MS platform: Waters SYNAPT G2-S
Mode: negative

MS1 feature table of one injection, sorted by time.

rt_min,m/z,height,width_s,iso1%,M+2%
10.36,238.835,6.1e2,55,-,-
10.36,395.188,6.0e2,5,-,-
10.36,339.125,3.0e2,8,-,-
10.36,259.992,2.9e2,12,-,-
10.36,271.062,2.3e2,22,-,-
10.38,421.034,3.5e2,10,-,-
10.38,396.190,2.6e2,14,-,-
10.38,328.127,2.3e2,30,-,-
10.38,248.956,2.1e2,5,-,-
10.40,354.144,3.8e2,26,-,-
10.40,342.141,2.9e2,32,-,-
10.40,334.136,2.8e2,9,-,-
10.40,188.986,2.2e2,11,-,-
10.42,325.104,2.7e2,12,-,-
10.42,172.097,2.7e2,8,-,-
10.42,146.965,2.5e2,12,-,-
10.42,283.136,2.1e2,15,-,-
10.43,433.058,3.7e2,11,-,-
10.43,350.124,3.3e2,8,-,-
10.43,271.026,2.0e2,24,-,-
10.46,365.070,8.4e2,12,24,16
10.46,405.062,6.7e2,8,31,-
10.46,168.989,3.5e2,25,-,-
10.46,323.103,3.5e2,7,-,-
10.46,145.924,2.5e2,13,-,-
10.48,333.133,1.6e3,11,-,-
10.48,349.108,3.5e2,7,-,-
10.50,836.570,1.3e3,22,-,-
10.50,244.974,4.4e2,24,-,-
10.50,307.157,3.0e2,13,-,-
10.50,421.038,2.8e2,14,-,-
10.50,434.185,2.4e2,11,-,-
10.50,337.036,2.1e2,27,-,-
10.50,173.997,2.0e2,9,-,-
10.51,431.187,3.7e2,13,-,-
10.51,311.164,3.3e2,9,-,-
10.51,299.095,3.0e2,17,-,-
10.51,357.162,2.8e2,8,-,-
10.53,862.587,3.4e2,31,-,-
10.53,863.593,3.2e2,13,-,-
